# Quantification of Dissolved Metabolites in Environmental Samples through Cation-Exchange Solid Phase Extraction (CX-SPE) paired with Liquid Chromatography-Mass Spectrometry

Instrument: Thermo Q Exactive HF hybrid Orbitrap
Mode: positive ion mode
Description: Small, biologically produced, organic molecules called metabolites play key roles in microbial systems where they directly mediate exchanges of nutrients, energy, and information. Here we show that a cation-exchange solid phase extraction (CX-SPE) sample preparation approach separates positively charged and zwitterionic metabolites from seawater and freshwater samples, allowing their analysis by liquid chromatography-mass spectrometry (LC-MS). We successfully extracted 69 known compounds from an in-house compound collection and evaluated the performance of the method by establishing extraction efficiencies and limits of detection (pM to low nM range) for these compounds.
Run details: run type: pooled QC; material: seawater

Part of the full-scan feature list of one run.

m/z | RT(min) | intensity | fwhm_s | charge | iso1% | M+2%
370.295 | 1.53 | 4.5e5 | 13 | 1 | 21 | -
255.159 | 1.54 | 2.3e5 | 7 | 1 | 17 | 16
272.186 | 1.54 | 1.6e5 | 7 | - | - | -
237.091 | 1.56 | 8.9e5 | 7 | 1 | 18 | -
255.102 | 1.56 | 5.9e5 | 7 | 1 | 17 | -
277.084 | 1.56 | 1.6e5 | 5 | - | - | -
300.069 | 1.57 | 1.7e7 | 7 | 1 | 17 | 4
358.122 | 1.57 | 1.1e6 | 8 | 1 | 21 | 5
269.154 | 1.57 | 3.4e5 | 11 | 1 | 19 | -
322.051 | 1.57 | 1.8e5 | 7 | - | - | -
118.065 | 1.62 | 1.6e6 | 19 | 1 | 8 | -
183.078 | 1.62 | 1.5e6 | 7 | 1 | 7 | -
255.219 | 1.62 | 1.2e6 | 27 | 1 | 7 | -
98.985 | 1.62 | 8.4e5 | 7 | - | - | -
163.075 | 1.62 | 2.6e5 | 11 | - | - | -
216.086 | 1.62 | 2.3e5 | 18 | - | - | -
141.001 | 1.62 | 2.3e5 | 18 | - | - | -
309.227 | 1.62 | 2.1e5 | 12 | - | - | -
101.060 | 1.62 | 2.1e5 | 10 | - | - | -
140.011 | 1.62 | 2.0e5 | 8 | - | - | -
155.047 | 1.62 | 2.0e5 | 7 | - | - | -
158.154 | 1.62 | 2.0e5 | 11 | - | - | -
239.128 | 1.62 | 1.7e5 | 11 | - | - | -
199.181 | 1.64 | 2.1e6 | 11 | 1 | 11 | -
158.027 | 1.64 | 3.3e5 | 18 | - | - | -
231.116 | 1.65 | 3.6e5 | 19 | - | - | -
217.107 | 1.65 | 3.0e5 | 8 | - | - | -
207.159 | 1.67 | 4.2e5 | 10 | 1 | 11 | -
113.060 | 1.67 | 1.7e5 | 9 | - | - | -
264.069 | 1.68 | 2.2e6 | 7 | 1 | 13 | 4
224.186 | 1.68 | 1.8e5 | 9 | - | - | -
174.113 | 1.68 | 1.8e5 | 8 | - | - | -
257.234 | 1.68 | 1.6e5 | 10 | - | - | -
228.069 | 1.68 | 1.6e5 | 13 | - | - | -
163.133 | 1.70 | 2.0e7 | 7 | 1 | 9 | -
107.071 | 1.70 | 3.1e6 | 7 | 1 | 4 | -
180.160 | 1.70 | 3.1e6 | 7 | 1 | 9 | -
89.060 | 1.70 | 1.2e6 | 7 | 1 | 4 | -
251.185 | 1.70 | 8.0e5 | 9 | 1 | 11 | -
130.086 | 1.70 | 5.0e5 | 8 | - | - | -
142.123 | 1.70 | 4.6e5 | 8 | 1 | 9 | -
144.138 | 1.70 | 4.4e5 | 8 | - | - | -
101.097 | 1.70 | 2.9e5 | 7 | - | - | -
149.060 | 1.70 | 2.7e5 | 8 | - | - | -
185.115 | 1.70 | 2.6e5 | 7 | - | - | -
83.086 | 1.70 | 2.1e5 | 7 | - | - | -
240.196 | 1.70 | 1.8e5 | 14 | - | - | -
210.185 | 1.72 | 3.9e5 | 12 | 1 | 14 | -
208.191 | 1.72 | 3.2e5 | 7 | - | - | -
191.107 | 1.72 | 2.2e5 | 9 | - | - | -
178.123 | 1.72 | 2.0e5 | 125 | - | - | -
255.721 | 1.73 | 3.9e5 | 26 | - | - | -
520.333 | 1.73 | 2.5e5 | 14 | - | - | -
222.149 | 1.73 | 2.0e5 | 23 | - | - | -
91.055 | 1.75 | 2.8e5 | 17 | - | - | -
244.191 | 1.75 | 2.2e5 | 18 | - | - | -
171.149 | 1.76 | 9.1e6 | 9 | 1 | 10 | -
226.180 | 1.76 | 7.1e5 | 11 | 1 | 16 | -
229.203 | 1.76 | 5.3e5 | 9 | 1 | 11 | -
73.065 | 1.76 | 5.0e5 | 8 | - | - | -
149.117 | 1.76 | 3.8e5 | 7 | - | - | -
228.196 | 1.76 | 2.4e5 | 113 | - | - | -
153.091 | 1.76 | 1.9e5 | 14 | - | - | -
130.123 | 1.76 | 1.8e5 | 10 | - | - | -
196.170 | 1.78 | 1.2e7 | 11 | 1 | 13 | 1
198.185 | 1.78 | 1.2e6 | 12 | 1 | 14 | -
198.128 | 1.78 | 8.7e5 | 12 | 1 | 15 | -
254.223 | 1.78 | 7.9e5 | 10 | 1 | 13 | -
476.307 | 1.78 | 4.2e5 | 12 | 1 | 20 | -
194.154 | 1.79 | 1.1e6 | 11 | 1 | 13 | -
109.102 | 1.79 | 1.6e5 | 15 | - | - | -
209.138 | 1.79 | 1.6e5 | 7 | - | - | -
432.281 | 1.81 | 6.2e5 | 11 | 1 | 22 | -
179.064 | 1.81 | 4.4e5 | 9 | 1 | 10 | -
212.165 | 1.81 | 3.9e5 | 14 | 1 | 15 | -
214.180 | 1.81 | 2.6e5 | 15 | - | - | -
122.097 | 1.81 | 2.5e5 | 15 | - | - | -
184.170 | 1.82 | 3.0e7 | 12 | 1 | 12 | 1
388.254 | 1.82 | 8.8e5 | 10 | - | - | -
193.144 | 1.82 | 5.3e5 | 8 | 1 | 8 | -
242.223 | 1.82 | 2.3e5 | 12 | - | - | -
238.201 | 1.82 | 1.9e5 | 8 | - | - | -
161.060 | 1.82 | 1.6e5 | 10 | - | - | -
182.154 | 1.84 | 4.6e6 | 11 | 1 | 12 | -
156.138 | 1.84 | 2.4e5 | 20 | - | - | -
139.075 | 1.86 | 1.3e6 | 8 | 1 | 8 | -
135.102 | 1.87 | 9.8e5 | 7 | 1 | 6 | -
186.149 | 1.87 | 8.2e5 | 10 | 1 | 10 | -
198.149 | 1.87 | 6.2e5 | 12 | 1 | 14 | -
200.165 | 1.87 | 4.6e5 | 18 | - | - | -
195.124 | 1.87 | 3.5e5 | 7 | - | - | -
135.081 | 1.87 | 3.1e5 | 9 | - | - | -
149.096 | 1.87 | 3.0e5 | 10 | - | - | -
208.133 | 1.87 | 2.4e5 | 20 | - | - | -
137.164 | 1.87 | 2.0e5 | 8 | - | - | -
389.257 | 1.87 | 1.7e5 | 11 | - | - | -
159.113 | 1.87 | 1.6e5 | 7 | - | - | -
302.196 | 1.89 | 4.6e5 | 8 | 1 | 14 | -
165.113 | 1.89 | 3.0e5 | 6 | - | - | -
327.201 | 1.89 | 2.2e5 | 8 | - | - | -
